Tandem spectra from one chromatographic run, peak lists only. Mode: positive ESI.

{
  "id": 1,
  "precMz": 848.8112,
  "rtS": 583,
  "peaks": {"88.113": 0.28,"339.288": 0.04,"535.472": 0.25,"537.487": 0.12,"547.474": 0.05,"549.486": 0.68,"561.487": 0.10,"563.503": 1.00,"565.514": 0.11,"575.500": 0.15,"577.517": 0.27,"589.512": 0.10,"591.539": 0.05,"603.532": 0.12,"761.581": 0.06,"813.703": 0.04,"831.710": 0.15,"831.768": 0.10}
}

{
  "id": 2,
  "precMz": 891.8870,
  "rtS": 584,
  "peaks": {"88.113": 0.19,"311.246": 0.09,"545.457": 0.51,"546.459": 0.77,"550.491": 0.08,"574.491": 0.15,"575.503": 0.13,"576.506": 0.27,"577.514": 0.31,"578.522": 0.47,"591.499": 0.66,"592.503": 1.00,"593.514": 0.11,"603.533": 0.46,"604.537": 0.91,"605.545": 0.08,"606.549": 0.09,"617.518": 0.12,"618.517": 0.25,"619.504": 0.20,"620.475": 0.31,"621.485": 0.26,"622.491": 0.65,"804.780": 0.16,"809.663": 0.08,"856.746": 0.16,"874.747": 0.61,"891.875": 0.68}
}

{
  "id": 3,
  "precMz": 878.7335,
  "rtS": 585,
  "peaks": {"339.293": 0.10,"533.453": 1.00,"551.486": 0.10,"561.483": 0.16,"563.503": 0.48,"575.500": 0.39,"576.505": 0.09,"577.515": 0.68,"578.522": 0.16,"579.499": 0.92,"589.521": 0.09,"591.508": 0.96,"593.506": 0.17,"603.536": 0.24,"604.526": 0.08,"605.531": 0.79,"606.556": 0.24,"607.464": 0.09,"607.523": 0.11,"609.488": 0.32,"619.469": 0.09,"619.515": 0.11,"621.491": 0.08,"635.506": 0.08,"796.656": 0.20,"805.788": 0.10,"860.781": 0.10,"861.743": 0.44}
}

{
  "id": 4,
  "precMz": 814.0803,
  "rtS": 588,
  "peaks": {"184.073": 1.00,"250.258": 0.11,"341.302": 0.22,"514.489": 0.32,"543.465": 0.16,"545.438": 0.62,"545.468": 0.39,"547.486": 0.44,"555.466": 0.11,"573.493": 0.11,"575.492": 0.11,"629.521": 0.23,"629.547": 0.57,"629.567": 0.67,"795.706": 0.20,"796.751": 0.60,"809.653": 0.37,"814.074": 0.30}
}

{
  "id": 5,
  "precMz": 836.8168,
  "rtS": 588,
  "peaks": {"88.113": 0.78,"313.273": 0.05,"523.474": 0.27,"537.489": 0.09,"549.488": 0.99,"551.503": 0.67,"563.468": 0.08,"563.508": 0.05,"577.519": 1.00,"819.712": 0.11,"819.763": 0.09}
}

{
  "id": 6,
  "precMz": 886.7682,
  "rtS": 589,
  "peaks": {"88.113": 0.05,"313.273": 0.02,"339.289": 0.02,"551.504": 0.02,"563.467": 0.01,"573.487": 0.11,"575.501": 0.12,"577.517": 0.30,"587.468": 0.03,"599.508": 0.01,"601.516": 0.07,"603.531": 0.07,"605.548": 0.03,"613.480": 0.01,"705.561": 0.01,"851.714": 0.06,"869.721": 0.14,"886.758": 1.00}
}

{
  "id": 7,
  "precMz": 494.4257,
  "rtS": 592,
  "peaks": {"69.073": 0.01,"71.093": 0.01,"79.057": 0.01,"81.068": 0.01,"88.116": 0.01,"96.093": 0.01,"102.129": 0.02,"103.132": 0.03,"122.105": 0.01,"135.118": 0.01,"136.118": 0.01,"155.109": 0.01,"167.994": 0.02,"277.219": 0.02,"295.231": 0.02,"309.253": 0.01,"356.943": 0.01,"476.228": 0.17,"492.849": 0.01,"494.426": 1.00}
}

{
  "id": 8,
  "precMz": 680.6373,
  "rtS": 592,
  "peaks": {"285.258": 0.03,"327.302": 0.03,"409.384": 0.15,"439.204": 0.04,"495.265": 0.17,"551.329": 0.19,"607.392": 0.26,"663.453": 1.00,"680.637": 0.39}
}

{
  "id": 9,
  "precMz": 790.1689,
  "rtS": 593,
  "peaks": {"184.073": 0.15,"186.077": 0.04,"467.419": 0.14,"481.415": 0.09,"491.415": 0.16,"493.424": 0.09,"517.429": 0.11,"517.444": 0.06,"519.441": 0.43,"521.418": 0.04,"521.457": 1.00,"523.473": 0.14,"545.449": 0.25,"545.469": 0.09,"547.468": 0.31,"549.475": 0.06,"549.505": 0.12,"573.487": 0.22,"575.499": 0.10,"603.530": 0.05,"605.528": 0.19,"605.561": 0.25,"649.515": 0.14,"747.481": 0.04,"771.761": 0.07,"772.754": 0.15,"773.637": 0.04,"773.674": 0.06}
}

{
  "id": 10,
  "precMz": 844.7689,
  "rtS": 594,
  "peaks": {"311.258": 0.06,"339.290": 0.07,"519.437": 0.05,"520.445": 0.03,"521.450": 0.06,"545.455": 0.49,"546.459": 0.05,"547.471": 0.75,"549.487": 0.22,"562.519": 0.10,"571.469": 0.05,"572.475": 0.04,"573.486": 1.00,"574.490": 0.12,"575.500": 0.49,"576.507": 0.06,"577.510": 0.08,"599.499": 0.04,"601.518": 0.25,"603.534": 0.41,"809.695": 0.05,"827.709": 0.31,"842.035": 0.03}
}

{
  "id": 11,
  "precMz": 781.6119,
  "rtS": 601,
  "peaks": {"197.082": 0.10,"481.424": 0.21,"482.429": 0.34,"494.429": 0.17,"495.444": 0.14,"496.442": 0.26,"507.440": 0.48,"508.442": 0.94,"509.454": 0.46,"510.460": 1.00,"521.457": 0.37,"522.461": 0.71,"523.473": 0.21,"524.477": 0.53,"535.473": 0.34,"536.475": 0.90,"537.488": 0.32,"538.490": 0.83,"549.485": 0.18,"550.491": 0.39,"551.503": 0.10,"552.508": 0.29,"563.504": 0.13,"564.506": 0.30,"566.522": 0.10,"578.521": 0.15,"764.681": 0.06,"781.604": 0.83}
}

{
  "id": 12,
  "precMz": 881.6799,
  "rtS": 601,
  "peaks": {"135.116": 0.04,"149.132": 0.06,"163.148": 0.04,"177.164": 0.04,"189.161": 0.03,"197.080": 0.92,"198.084": 0.19,"203.177": 0.04,"217.195": 0.03,"231.101": 0.04,"237.113": 0.07,"263.128": 0.05,"577.518": 0.08,"578.519": 0.20,"668.619": 0.05,"782.611": 0.04,"799.682": 0.05,"832.671": 0.04,"846.680": 0.09,"864.696": 1.00}
}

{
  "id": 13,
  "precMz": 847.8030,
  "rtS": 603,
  "peaks": {"521.455": 0.04,"522.458": 0.11,"523.464": 0.17,"524.468": 0.13,"545.455": 0.04,"546.461": 0.17,"547.467": 0.45,"548.473": 0.53,"549.481": 0.13,"550.488": 0.17,"551.496": 0.07,"552.498": 0.05,"573.484": 0.14,"574.491": 0.32,"575.498": 0.58,"576.505": 1.00,"577.511": 0.95,"578.515": 0.88,"601.514": 0.06,"602.520": 0.09,"603.530": 0.05,"604.533": 0.08,"605.543": 0.05,"606.540": 0.04,"812.715": 0.05,"830.730": 0.33,"845.048": 0.04}
}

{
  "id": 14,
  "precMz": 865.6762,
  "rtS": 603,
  "peaks": {"88.113": 1.00,"89.116": 0.11,"550.486": 0.05,"551.499": 0.05,"552.505": 0.07,"577.516": 0.41,"578.522": 0.86,"580.543": 0.03,"592.506": 0.03,"606.554": 0.05,"848.739": 0.05}
}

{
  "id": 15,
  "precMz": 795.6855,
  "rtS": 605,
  "peaks": {"494.427": 0.04,"495.440": 0.50,"496.443": 0.71,"521.455": 0.65,"522.458": 0.93,"523.470": 0.55,"524.474": 0.85,"549.486": 0.63,"550.490": 1.00,"551.503": 0.09,"552.506": 0.19,"577.518": 0.27,"578.521": 0.65,"778.699": 0.07,"793.185": 0.04}
}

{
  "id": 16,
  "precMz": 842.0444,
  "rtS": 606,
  "peaks": {"236.236": 0.12,"264.267": 0.27,"289.257": 0.11,"521.452": 0.95,"523.474": 0.24,"535.467": 0.15,"547.471": 0.91,"549.484": 1.00,"559.469": 0.10,"573.488": 0.37,"575.501": 0.99,"577.515": 0.76,"585.578": 0.25,"587.504": 0.26,"601.510": 0.14,"603.533": 0.79,"613.605": 0.13,"803.759": 0.21,"820.717": 0.18,"820.735": 0.16,"823.690": 0.14}
}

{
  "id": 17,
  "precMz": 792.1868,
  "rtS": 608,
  "peaks": {"120.962": 0.06,"493.406": 0.10,"493.425": 0.29,"510.455": 0.08,"519.431": 0.54,"519.451": 0.18,"521.451": 0.37,"521.476": 0.24,"523.468": 1.00,"523.511": 0.12,"535.474": 0.16,"547.468": 0.47,"547.504": 0.12,"549.477": 0.14,"549.500": 0.23,"551.508": 0.17,"575.488": 0.25,"651.529": 0.25}
}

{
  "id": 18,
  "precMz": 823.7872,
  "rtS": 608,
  "peaks": {"521.454": 0.10,"522.459": 0.34,"523.464": 0.57,"524.467": 0.45,"525.479": 0.09,"526.484": 0.07,"547.470": 0.04,"548.475": 0.23,"549.481": 0.51,"550.488": 0.82,"551.495": 1.00,"552.497": 0.81,"575.506": 0.03,"576.507": 0.18,"577.511": 0.39,"578.514": 0.43,"579.524": 0.16,"580.529": 0.17,"604.539": 0.05,"605.537": 0.10,"606.543": 0.11,"806.713": 0.12,"821.123": 0.03}
}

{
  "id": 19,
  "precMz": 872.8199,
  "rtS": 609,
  "peaks": {"237.222": 0.03,"263.237": 0.05,"265.253": 0.04,"311.258": 0.05,"339.290": 0.08,"547.472": 0.25,"548.477": 0.05,"549.484": 0.09,"572.475": 0.04,"573.487": 1.00,"574.493": 0.05,"575.502": 0.97,"577.518": 0.15,"599.503": 0.06,"601.518": 0.95,"602.527": 0.08,"603.532": 0.37,"604.538": 0.04,"605.541": 0.05,"629.549": 0.08,"837.732": 0.08,"855.743": 0.48,"869.981": 0.05}
}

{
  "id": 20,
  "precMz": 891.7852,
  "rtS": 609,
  "peaks": {"88.113": 0.65,"89.117": 0.07,"563.495": 0.03,"577.518": 0.50,"578.522": 1.00,"580.534": 0.04,"592.507": 0.05,"603.532": 0.04,"604.534": 0.07,"605.547": 0.07,"606.555": 0.19,"618.519": 0.04,"874.757": 0.14}
}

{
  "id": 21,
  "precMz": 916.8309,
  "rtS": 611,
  "peaks": {"88.113": 0.34,"577.518": 0.04,"603.535": 0.61,"605.549": 0.07,"617.510": 0.06,"631.566": 0.03,"899.766": 0.10,"916.824": 1.00}
}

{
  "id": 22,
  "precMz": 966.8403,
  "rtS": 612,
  "peaks": {"88.113": 0.08,"385.343": 0.01,"573.488": 0.03,"575.506": 0.01,"577.517": 0.11,"601.518": 0.01,"603.534": 0.01,"604.536": 0.01,"649.593": 0.02,"653.546": 0.01,"666.530": 0.01,"667.600": 0.01,"948.855": 0.01,"949.730": 0.01,"949.761": 0.01,"949.800": 0.02,"949.840": 0.01,"966.841": 1.00}
}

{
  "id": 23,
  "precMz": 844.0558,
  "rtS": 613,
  "peaks": {"233.189": 0.07,"237.222": 0.04,"339.289": 0.07,"340.293": 0.04,"519.454": 0.06,"521.445": 0.08,"521.466": 0.04,"543.459": 0.05,"545.453": 0.27,"547.469": 0.15,"549.470": 0.03,"549.501": 0.05,"561.488": 0.29,"563.489": 0.05,"571.471": 0.09,"573.483": 0.31,"574.495": 0.05,"575.503": 1.00,"577.517": 0.20,"589.520": 0.18,"599.499": 0.03,"601.519": 0.12,"603.535": 0.08,"604.526": 0.03,"825.730": 0.12,"826.737": 0.04,"827.696": 0.10,"827.724": 0.05}
}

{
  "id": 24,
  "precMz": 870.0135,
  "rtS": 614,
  "peaks": {"233.188": 0.09,"271.243": 0.04,"289.254": 0.08,"309.246": 0.03,"313.272": 0.09,"547.469": 1.00,"549.486": 0.09,"571.472": 0.14,"573.489": 0.13,"575.502": 0.06,"597.490": 0.18,"599.501": 0.12,"601.517": 0.80,"603.532": 0.24,"627.532": 0.05,"853.732": 0.20}
}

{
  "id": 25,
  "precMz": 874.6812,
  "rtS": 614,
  "peaks": {"263.237": 0.06,"311.259": 0.05,"312.261": 0.05,"339.289": 0.10,"340.293": 0.10,"548.475": 0.11,"549.483": 0.19,"550.490": 0.17,"551.494": 0.15,"573.487": 0.32,"574.490": 0.80,"575.496": 1.00,"576.505": 0.91,"577.509": 0.98,"578.520": 0.07,"579.523": 0.06,"600.506": 0.10,"601.517": 0.46,"602.522": 0.71,"603.525": 0.85,"604.537": 0.45,"605.540": 0.52,"628.536": 0.05,"629.542": 0.09,"631.555": 0.05,"839.740": 0.12,"857.751": 0.66,"871.979": 0.07}
}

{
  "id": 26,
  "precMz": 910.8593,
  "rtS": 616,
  "peaks": {"287.237": 0.07,"339.289": 0.19,"561.488": 0.11,"563.503": 0.36,"565.514": 0.19,"573.490": 0.16,"575.503": 0.78,"577.518": 0.15,"585.488": 0.07,"587.503": 0.93,"589.518": 0.77,"599.501": 0.11,"601.519": 0.83,"603.534": 0.15,"611.502": 0.81,"613.518": 0.51,"615.532": 0.14,"623.501": 0.09,"625.515": 0.37,"627.534": 0.11,"637.520": 0.17,"639.533": 0.40,"641.549": 0.35,"651.534": 0.10,"875.748": 0.15,"892.848": 0.32,"893.761": 1.00,"907.874": 0.07}
}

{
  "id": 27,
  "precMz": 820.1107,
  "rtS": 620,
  "peaks": {"521.457": 0.51,"523.472": 0.06,"547.476": 0.66,"549.454": 0.26,"549.484": 0.96,"549.505": 0.30,"551.511": 1.00,"575.517": 0.71,"577.490": 0.07,"577.527": 0.41}
}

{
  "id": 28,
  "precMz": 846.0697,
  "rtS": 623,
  "peaks": {"247.238": 0.06,"523.478": 0.21,"545.439": 0.05,"547.475": 0.49,"549.486": 0.12,"563.508": 0.48,"573.495": 0.31,"573.524": 0.06,"575.498": 0.65,"576.523": 0.11,"577.519": 1.00,"591.530": 0.15,"603.528": 0.25,"603.552": 0.05,"629.532": 0.07,"827.748": 0.06,"844.033": 0.03}
}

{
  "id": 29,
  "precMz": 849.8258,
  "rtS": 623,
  "peaks": {"237.221": 0.04,"265.253": 0.04,"313.274": 0.07,"314.278": 0.04,"339.290": 0.05,"340.293": 0.03,"523.472": 0.03,"524.475": 0.05,"547.473": 0.04,"548.476": 0.07,"549.487": 0.75,"550.490": 0.98,"551.503": 0.14,"552.508": 0.24,"575.503": 0.56,"576.507": 0.85,"577.518": 0.69,"578.521": 1.00,"603.536": 0.19,"604.539": 0.42,"606.554": 0.03,"832.749": 0.15,"847.065": 0.05}
}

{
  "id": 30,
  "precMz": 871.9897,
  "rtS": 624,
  "peaks": {"289.254": 0.04,"313.278": 0.04,"339.291": 0.05,"547.455": 0.04,"548.472": 0.05,"548.498": 0.04,"549.491": 0.39,"551.497": 0.05,"573.485": 0.63,"575.504": 0.25,"577.525": 0.09,"599.506": 0.12,"601.519": 0.28,"603.536": 1.00,"605.548": 0.05,"627.529": 0.08,"837.735": 0.05,"854.740": 0.04,"854.840": 0.04,"855.740": 0.08,"855.772": 0.05}
}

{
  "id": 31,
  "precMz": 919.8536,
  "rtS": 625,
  "peaks": {"88.113": 0.15,"89.116": 0.02,"606.551": 0.02,"613.890": 0.15,"614.895": 0.33,"615.895": 0.15,"919.848": 1.00}
}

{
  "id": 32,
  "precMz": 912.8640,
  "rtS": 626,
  "peaks": {"257.226": 0.05,"265.252": 0.03,"271.242": 0.05,"275.237": 0.07,"289.253": 0.08,"325.273": 0.06,"339.290": 0.18,"549.486": 0.04,"563.502": 0.03,"575.502": 0.09,"577.515": 0.03,"587.501": 0.04,"589.519": 0.93,"591.533": 0.10,"601.519": 0.06,"603.534": 1.00,"613.519": 0.76,"615.534": 0.11,"625.518": 0.05,"627.535": 0.28,"639.534": 0.05,"641.549": 0.11,"877.760": 0.09,"894.867": 0.11,"895.775": 0.40,"909.883": 0.04}
}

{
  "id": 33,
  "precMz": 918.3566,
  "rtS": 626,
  "peaks": {"612.886": 0.09,"613.892": 0.83,"614.897": 0.10,"918.351": 1.00}
}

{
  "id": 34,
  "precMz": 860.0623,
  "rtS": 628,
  "peaks": {"537.481": 0.39,"537.502": 0.22,"549.499": 0.41,"551.506": 0.38,"552.496": 0.31,"553.518": 0.44,"561.486": 0.72,"563.481": 0.15,"563.517": 1.00,"565.519": 0.33,"573.488": 0.23,"574.497": 0.27,"575.491": 0.27,"575.512": 0.25,"576.505": 0.18,"577.505": 0.61,"577.539": 0.56,"587.498": 0.15,"587.520": 0.18,"589.503": 0.50,"589.523": 0.29,"591.538": 0.60,"601.516": 0.18,"603.518": 0.41,"603.551": 0.23,"604.524": 0.18,"605.547": 0.42,"841.770": 0.22}
}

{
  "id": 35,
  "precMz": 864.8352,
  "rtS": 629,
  "peaks": {"550.492": 0.04,"551.495": 0.05,"563.504": 0.38,"564.508": 0.97,"565.511": 1.00,"566.521": 0.05,"567.526": 0.04,"575.503": 0.06,"576.508": 0.19,"577.515": 0.33,"578.523": 0.45,"579.527": 0.51,"589.520": 0.11,"590.524": 0.38,"591.528": 0.50,"592.539": 0.23,"593.542": 0.26,"603.533": 0.08,"604.539": 0.31,"605.542": 0.39,"847.768": 0.12,"862.022": 0.03}
}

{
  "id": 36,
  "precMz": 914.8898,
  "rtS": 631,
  "peaks": {"339.289": 0.05,"563.502": 0.07,"575.501": 0.03,"577.518": 0.06,"589.519": 0.31,"591.533": 0.12,"601.520": 0.11,"603.534": 0.59,"615.533": 1.00,"617.549": 0.15,"627.534": 0.07,"629.549": 0.25,"632.630": 0.03,"641.548": 0.06,"643.567": 0.07,"655.566": 0.04,"879.780": 0.05,"896.882": 0.06,"897.791": 0.27}
}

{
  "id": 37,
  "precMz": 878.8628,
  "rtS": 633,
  "peaks": {"265.253": 0.03,"576.508": 0.05,"577.518": 0.51,"578.522": 0.99,"579.524": 1.00,"603.536": 0.22,"604.538": 0.63,"605.542": 0.69,"606.555": 0.05,"607.558": 0.06,"861.785": 0.13,"876.002": 0.04}
}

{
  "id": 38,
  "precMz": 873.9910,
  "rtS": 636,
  "peaks": {"184.070": 0.05,"265.262": 0.14,"311.270": 0.08,"339.280": 0.12,"548.496": 0.04,"549.471": 0.09,"549.504": 0.09,"550.500": 0.11,"551.523": 0.13,"573.469": 0.09,"573.503": 0.05,"574.490": 0.32,"574.513": 0.16,"575.496": 0.58,"575.530": 0.18,"576.502": 0.17,"576.512": 0.05,"577.487": 0.07,"577.522": 0.46,"591.525": 0.35,"591.551": 0.24,"600.516": 0.17,"601.511": 0.33,"602.536": 0.10,"603.536": 1.00,"604.534": 0.53,"605.535": 0.05,"856.725": 0.08}
}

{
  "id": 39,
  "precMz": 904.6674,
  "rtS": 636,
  "peaks": {"265.252": 0.05,"266.256": 0.04,"340.293": 0.03,"576.507": 0.03,"577.514": 0.05,"578.523": 0.08,"579.525": 0.07,"603.533": 0.58,"604.536": 1.00,"605.539": 0.90,"630.554": 0.05,"631.558": 0.07,"632.570": 0.03,"633.572": 0.04,"869.782": 0.03,"887.798": 0.25,"901.934": 0.04}
}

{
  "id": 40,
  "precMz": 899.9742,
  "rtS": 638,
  "peaks": {"271.241": 0.05,"272.244": 0.04,"289.253": 0.11,"313.277": 0.04,"339.288": 0.11,"551.506": 0.06,"575.500": 0.23,"576.516": 0.21,"577.519": 1.00,"578.524": 0.07,"599.507": 0.08,"600.494": 0.06,"600.523": 0.08,"601.518": 0.78,"602.512": 0.04,"603.535": 0.49,"617.556": 0.05,"626.519": 0.05,"627.523": 0.14,"627.554": 0.07,"628.551": 0.04,"629.539": 0.07,"629.562": 0.06,"631.562": 0.10,"812.629": 0.07,"865.764": 0.06,"882.750": 0.12,"883.775": 0.17}
}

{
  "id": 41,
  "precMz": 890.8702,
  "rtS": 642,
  "peaks": {"265.253": 0.05,"563.503": 0.17,"565.518": 0.07,"575.504": 0.05,"577.518": 0.36,"589.518": 0.26,"591.533": 1.00,"603.532": 0.66,"605.548": 0.27,"617.549": 0.35,"619.566": 0.09,"631.566": 0.09,"873.790": 0.14,"887.973": 0.04}
}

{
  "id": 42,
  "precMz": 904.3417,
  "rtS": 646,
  "peaks": {"265.253": 0.05,"549.487": 0.04,"577.518": 0.64,"603.533": 0.76,"604.541": 0.26,"605.548": 1.00,"631.565": 0.56,"633.582": 0.04,"887.808": 0.18,"901.941": 0.05}
}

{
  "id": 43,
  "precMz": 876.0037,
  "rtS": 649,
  "peaks": {"313.274": 0.04,"549.486": 0.05,"551.501": 0.06,"552.510": 0.04,"575.504": 0.48,"576.505": 1.00,"577.515": 0.93,"578.529": 0.09,"593.536": 0.05,"601.522": 0.07,"602.519": 0.12,"603.532": 0.47,"604.538": 0.44,"605.553": 0.06,"858.757": 0.05,"859.772": 0.05}
}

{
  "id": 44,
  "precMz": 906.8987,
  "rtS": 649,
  "peaks": {"265.252": 0.04,"577.518": 0.12,"578.523": 0.29,"579.526": 0.29,"603.535": 0.29,"604.538": 0.69,"605.543": 0.87,"606.552": 1.00,"607.556": 0.99,"631.566": 0.06,"632.570": 0.23,"633.573": 0.30,"634.584": 0.03,"635.586": 0.04,"889.813": 0.15,"903.941": 0.05}
}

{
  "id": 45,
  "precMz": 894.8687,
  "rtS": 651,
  "peaks": {"565.520": 0.06,"566.523": 0.17,"567.527": 0.15,"577.519": 0.12,"578.523": 0.35,"579.525": 0.41,"580.537": 0.03,"591.535": 0.20,"592.539": 0.68,"593.544": 0.96,"594.554": 0.91,"595.557": 1.00,"605.551": 0.19,"606.555": 0.67,"607.558": 0.77,"619.565": 0.12,"620.569": 0.39,"621.573": 0.51,"635.590": 0.04,"877.818": 0.06}
}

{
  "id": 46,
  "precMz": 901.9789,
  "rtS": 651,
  "peaks": {"575.512": 0.03,"576.507": 0.04,"577.517": 0.10,"578.522": 0.13,"601.521": 0.12,"602.518": 0.25,"603.534": 1.00,"604.540": 0.16,"619.572": 0.06,"628.538": 0.04,"629.547": 0.05,"630.559": 0.03,"884.786": 0.05}
}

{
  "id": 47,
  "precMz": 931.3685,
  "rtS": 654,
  "peaks": {"575.502": 0.03,"577.520": 0.05,"578.521": 0.05,"579.534": 0.08,"580.537": 0.06,"603.535": 0.59,"604.539": 0.48,"605.550": 0.31,"606.553": 0.27,"629.550": 0.26,"630.554": 0.24,"631.565": 1.00,"632.569": 0.75,"633.584": 0.05,"634.586": 0.05,"657.581": 0.10,"658.585": 0.11,"659.598": 0.05,"660.601": 0.05,"896.815": 0.03,"913.824": 0.06,"914.826": 0.17}
}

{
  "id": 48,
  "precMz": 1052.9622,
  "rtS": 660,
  "peaks": {"88.112": 0.12,"551.511": 0.01,"603.524": 0.01,"603.550": 0.01,"631.573": 0.01,"657.605": 0.01,"681.574": 0.01,"685.604": 0.02,"709.616": 0.02,"991.858": 0.01,"992.787": 0.01,"1017.861": 0.01,"1035.892": 0.01,"1052.959": 1.00}
}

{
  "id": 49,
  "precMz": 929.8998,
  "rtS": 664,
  "peaks": {"339.290": 0.04,"578.521": 0.09,"602.528": 0.06,"603.533": 0.36,"604.536": 0.52,"605.546": 0.13,"606.554": 0.19,"628.538": 0.06,"629.549": 0.48,"630.552": 1.00,"631.568": 0.17,"632.570": 0.07,"656.565": 0.08,"912.805": 0.28}
}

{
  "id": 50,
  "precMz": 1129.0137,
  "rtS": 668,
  "peaks": {"339.291": 0.01,"547.473": 0.07,"549.488": 0.05,"573.487": 0.09,"575.503": 0.22,"577.518": 0.12,"601.514": 0.07,"603.534": 0.16,"605.546": 0.01,"811.718": 0.01,"829.724": 0.18,"831.752": 0.01,"837.730": 0.01,"855.743": 0.09,"857.756": 0.06,"883.774": 0.02,"1111.983": 0.04,"1129.011": 1.00}
}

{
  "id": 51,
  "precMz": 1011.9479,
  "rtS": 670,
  "peaks": {"602.524": 0.12,"603.535": 0.09,"604.540": 0.12,"606.553": 0.13,"627.535": 0.18,"628.540": 0.29,"629.549": 0.09,"630.555": 0.12,"632.569": 0.12,"655.567": 0.11,"656.571": 0.25,"659.597": 0.23,"660.602": 0.40,"683.597": 0.09,"684.602": 0.19,"685.612": 0.10,"686.617": 0.21,"687.629": 0.46,"688.632": 0.85,"710.615": 0.14,"711.630": 0.36,"712.633": 0.81,"713.644": 0.09,"714.647": 0.21,"738.651": 0.14,"740.662": 0.10,"976.880": 0.19,"994.890": 1.00}
}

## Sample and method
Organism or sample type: Homo sapiens
Study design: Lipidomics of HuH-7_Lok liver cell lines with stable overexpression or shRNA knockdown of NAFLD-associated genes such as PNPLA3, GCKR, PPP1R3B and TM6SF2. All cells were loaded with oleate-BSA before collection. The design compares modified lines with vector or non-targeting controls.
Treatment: BSA-oleate
Dose: 200 µM oleate for 24 h
Material: HuH-7_Lok liver cell line cells
Strain: HuH-7_Lok
Genotype: TM6SF2 knockdown (shRNA)
Medium: delipidated serum DMEM
Study: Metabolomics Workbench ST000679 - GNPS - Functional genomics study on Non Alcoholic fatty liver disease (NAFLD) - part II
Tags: Metabolomics Workbench, ST000679, MS analysis
